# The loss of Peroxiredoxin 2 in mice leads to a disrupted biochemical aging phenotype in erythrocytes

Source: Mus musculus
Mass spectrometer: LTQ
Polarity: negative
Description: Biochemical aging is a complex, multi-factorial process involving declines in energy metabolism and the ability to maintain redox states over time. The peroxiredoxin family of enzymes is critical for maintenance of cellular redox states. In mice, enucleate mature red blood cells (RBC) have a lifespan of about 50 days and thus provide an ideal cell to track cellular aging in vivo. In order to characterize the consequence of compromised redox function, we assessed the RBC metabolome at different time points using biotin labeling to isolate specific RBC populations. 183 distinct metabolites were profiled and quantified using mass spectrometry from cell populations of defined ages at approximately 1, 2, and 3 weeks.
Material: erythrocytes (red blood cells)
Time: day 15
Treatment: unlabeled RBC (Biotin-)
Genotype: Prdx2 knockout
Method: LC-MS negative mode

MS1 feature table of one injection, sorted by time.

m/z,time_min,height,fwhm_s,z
695.3,5.48,6.5e3,4,-
188.7,5.48,6.3e3,2,-
274.1,5.48,6.2e3,3,-
578.4,5.48,5.6e3,6,-
588.4,5.48,5.5e3,5,-
824.4,5.48,5.4e3,5,-
898.7,5.48,3.8e3,3,-
569.6,5.48,3.2e3,2,-
301.9,5.49,1.3e4,1,-
818.3,5.49,1.2e4,4,-
773.6,5.49,1.2e4,6,-
461.3,5.49,1.0e4,3,-
556.4,5.49,9.8e3,3,-
454.3,5.49,9.4e3,4,-
401.0,5.49,9.4e3,6,-
656.5,5.49,9.0e3,3,-
812.6,5.49,9.0e3,2,-
903.7,5.49,8.4e3,3,-
836.4,5.49,7.8e3,3,-
176.1,5.49,6.6e3,4,-
721.7,5.49,6.3e3,3,-
275.2,5.49,6.2e3,2,-
148.2,5.49,6.2e3,11,-
928.2,5.49,5.5e3,4,-
735.9,5.49,5.0e3,4,-
674.7,5.49,4.6e3,8,-
795.5,5.49,4.1e3,3,-
496.9,5.49,4.0e3,4,-
631.3,5.49,3.9e3,3,-
779.8,5.49,3.7e3,2,-
894.4,5.49,3.1e3,5,-
477.4,5.50,1.2e4,2,-
884.1,5.50,1.2e4,3,-
127.2,5.50,1.2e4,2,-
468.2,5.50,8.7e3,3,-
701.2,5.50,8.3e3,2,-
412.8,5.50,8.3e3,2,-
411.9,5.50,8.2e3,3,-
478.3,5.50,7.4e3,3,-
890.4,5.50,5.4e3,2,-
